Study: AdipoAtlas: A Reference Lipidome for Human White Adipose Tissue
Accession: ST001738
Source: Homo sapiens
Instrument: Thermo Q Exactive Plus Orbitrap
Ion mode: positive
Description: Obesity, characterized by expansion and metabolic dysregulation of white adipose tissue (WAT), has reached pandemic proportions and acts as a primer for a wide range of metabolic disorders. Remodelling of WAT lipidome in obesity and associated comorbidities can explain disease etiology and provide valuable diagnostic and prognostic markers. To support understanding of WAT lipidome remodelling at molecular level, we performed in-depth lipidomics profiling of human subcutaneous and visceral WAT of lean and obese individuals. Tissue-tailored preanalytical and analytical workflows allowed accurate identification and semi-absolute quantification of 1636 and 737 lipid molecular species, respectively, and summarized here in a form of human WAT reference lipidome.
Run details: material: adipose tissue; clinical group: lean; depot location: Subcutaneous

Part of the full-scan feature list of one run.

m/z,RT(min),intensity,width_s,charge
214.089,0.07,2.0e6,2,1
214.089,0.19,4.6e6,2,1
214.089,0.29,6.9e6,2,1
103.956,0.50,1.2e7,3,-
202.180,0.50,1.8e6,2,-
144.982,0.50,4.1e7,3,-
216.085,0.50,1.6e7,12,1
198.185,0.50,1.4e7,92,1
231.116,0.50,8.7e6,3,-
141.000,0.50,8.2e6,24,1
105.954,0.50,5.2e6,2,-
118.086,0.50,4.0e6,4,-
212.074,0.50,2.7e6,33,1
121.966,0.50,2.6e6,7,-
215.089,0.50,2.4e6,3,-
214.095,0.50,1.9e6,50,1
259.147,0.50,1.8e6,3,1
181.026,0.50,1.8e6,10,-
158.027,0.52,2.9e7,3,1
100.076,0.52,4.4e6,4,-
158.027,0.54,1.9e7,5,1
214.094,0.54,1.7e6,7,-
103.956,0.58,1.0e7,4,-
105.954,0.58,4.5e6,6,-
215.089,0.58,1.8e6,9,-
144.982,0.59,3.7e7,4,1
164.013,0.61,2.2e6,25,-
144.982,0.62,4.0e7,3,1
103.956,0.62,9.3e6,7,-
121.966,0.62,2.4e6,8,1
118.065,0.62,2.1e6,9,-
118.087,0.63,2.9e6,3,-
144.982,0.65,3.6e7,2,1
103.132,0.65,1.3e7,4,-
103.956,0.72,9.4e6,5,-
144.982,0.73,3.8e7,6,-
214.084,0.75,1.7e6,3,-
158.027,0.83,1.9e7,12,1
216.086,0.83,1.1e7,27,-
103.956,0.83,9.3e6,5,-
105.954,0.83,4.2e6,4,-
144.982,0.85,3.7e7,7,-
103.956,0.86,8.2e6,2,-
118.087,0.89,3.0e6,19,-
103.132,0.90,1.4e7,6,-
121.966,0.91,2.2e6,7,-
214.085,0.91,1.7e6,9,-
146.980,0.93,1.6e7,4,-
105.954,0.93,4.0e6,6,-
103.956,0.94,8.8e6,6,-
141.000,0.94,6.3e6,9,-
214.084,0.94,1.9e6,6,-
215.089,0.94,1.7e6,11,-
144.982,0.98,2.6e7,3,-
406.329,0.99,1.9e6,34,1
130.159,1.00,5.4e6,5,1
105.954,1.00,2.8e6,3,-
215.089,1.00,1.7e6,4,-
344.228,1.01,3.0e6,6,1
300.202,1.01,6.8e6,5,1
173.079,1.01,3.9e6,4,1
283.175,1.01,3.8e6,5,1
100.076,1.01,3.3e6,2,-
239.149,1.02,5.2e6,6,1
195.123,1.02,3.1e6,6,1
103.956,1.05,7.2e6,13,-
144.982,1.06,2.9e7,9,-
146.980,1.06,1.4e7,17,-
105.954,1.07,3.1e6,2,-
157.084,1.08,2.4e6,9,1
199.189,1.08,1.7e6,21,-
164.013,1.08,1.6e6,16,-
114.092,1.10,5.2e6,7,1
105.954,1.10,3.0e6,5,-
141.000,1.11,6.1e6,5,-
118.087,1.11,3.1e6,8,-
149.023,1.11,1.6e6,6,-
100.076,1.12,4.0e6,7,-
224.186,1.13,1.6e7,9,1
151.097,1.13,9.5e6,13,-
145.122,1.13,1.8e6,9,-
207.159,1.14,6.9e7,9,1
133.086,1.14,2.8e6,9,1
229.141,1.14,1.7e6,9,-
158.027,1.14,1.8e7,8,-
437.194,1.16,4.0e6,7,1
294.228,1.16,2.2e6,10,-
453.168,1.16,2.0e6,7,1
215.089,1.16,1.8e6,13,-
228.196,1.17,2.1e6,12,1
214.084,1.17,1.6e6,16,-
415.212,1.18,4.1e7,9,-
432.238,1.18,2.6e7,10,1
119.086,1.18,4.1e6,10,-
171.138,1.18,2.9e6,10,1
277.201,1.18,2.7e6,9,1
327.008,1.18,1.9e6,9,-
460.269,1.19,3.9e6,9,1
100.076,1.19,3.7e6,13,-
329.005,1.19,1.8e6,8,1
281.138,1.19,1.7e6,9,1
416.215,1.21,1.0e7,9,-
158.154,1.22,2.2e6,9,1
103.956,1.24,4.4e6,4,-
158.154,1.26,1.9e6,5,-
141.000,1.28,5.3e6,2,-
105.954,1.28,1.7e6,5,-
158.027,1.29,1.7e7,2,-
338.342,1.31,6.2e6,12,-
384.347,1.31,3.6e6,15,1
118.065,1.31,1.8e6,5,-
158.027,1.33,1.8e7,6,-
141.000,1.33,6.1e6,7,-
103.956,1.35,4.0e6,7,-
215.089,1.35,1.7e6,8,-
103.132,1.36,1.3e7,4,-
118.065,1.37,2.1e6,10,-
118.087,1.38,3.0e6,4,-
215.089,1.40,1.8e6,3,-
144.982,1.43,1.9e7,10,-
103.956,1.44,4.7e6,3,-
141.000,1.46,6.1e6,13,-
105.954,1.46,2.1e6,8,-
214.084,1.46,1.8e6,14,-
149.023,1.46,1.8e6,2,-
215.089,1.46,1.7e6,2,-
146.980,1.47,9.5e6,10,-
100.076,1.47,3.5e6,8,-
118.087,1.48,3.1e6,5,-
103.956,1.49,5.4e6,3,-
100.076,1.52,3.5e6,4,-
103.956,1.53,5.5e6,4,-
103.132,1.57,1.4e7,4,-
267.172,1.59,2.1e7,10,1
146.980,1.59,1.1e7,3,-
211.110,1.59,5.5e6,10,1
205.086,1.59,2.1e6,4,1
144.982,1.60,2.4e7,4,-
158.027,1.61,1.9e7,9,-
199.189,1.61,1.8e6,31,-
214.084,1.62,1.8e6,9,-
149.023,1.64,9.5e6,10,1
301.141,1.64,3.6e6,9,1
205.086,1.64,2.6e6,3,1
279.159,1.65,8.4e6,10,1
103.956,1.66,6.3e6,5,-
141.000,1.70,5.7e6,8,-
105.954,1.71,3.2e6,10,-
121.966,1.71,1.7e6,6,-
144.982,1.72,2.6e7,3,-
146.980,1.72,1.2e7,8,-
103.956,1.74,6.4e6,2,-
144.982,1.75,2.8e7,3,-
118.065,1.76,1.9e6,18,-
103.956,1.77,6.5e6,5,-
215.089,1.77,1.8e6,13,-
118.087,1.78,3.0e6,21,-
103.132,1.78,1.4e7,3,-
146.980,1.79,1.2e7,4,-
121.966,1.79,1.7e6,7,-
118.065,1.81,1.7e6,3,-
105.954,1.84,3.0e6,5,-
103.132,1.85,1.4e7,6,-
141.000,1.85,5.8e6,9,-
100.076,1.88,3.2e6,3,-
100.076,1.89,3.2e6,2,-
103.956,1.91,6.4e6,5,-
105.954,1.91,2.6e6,2,1
105.954,1.94,2.7e6,2,-
103.956,1.97,6.3e6,4,-
144.982,1.97,2.3e7,5,1
214.084,2.00,1.8e6,6,-
158.027,2.01,1.8e7,18,-
141.000,2.02,5.8e6,11,-
105.954,2.02,3.0e6,5,-
215.089,2.03,1.7e6,6,-
118.087,2.03,2.9e6,9,-
103.132,2.04,1.3e7,4,-
105.954,2.04,2.6e6,6,-
118.065,2.04,1.8e6,12,-
100.076,2.06,3.7e6,16,-
214.084,2.10,1.7e6,10,-
144.982,2.11,2.5e7,8,-
118.065,2.15,1.9e6,9,-
103.132,2.17,1.3e7,3,-
146.980,2.18,1.1e7,4,-
118.087,2.18,2.7e6,4,-
105.954,2.18,2.3e6,4,1
144.982,2.21,2.5e7,5,-
103.956,2.22,6.4e6,5,-
199.189,2.23,1.6e6,11,-
103.132,2.24,1.4e7,8,-
118.087,2.26,2.6e6,2,-
158.027,2.27,1.9e7,6,1
216.085,2.27,1.1e7,50,-
118.087,2.27,2.9e6,6,-
105.954,2.27,2.8e6,5,-
214.084,2.27,1.8e6,15,-
215.089,2.28,1.7e6,6,-
144.982,2.30,2.4e7,3,-
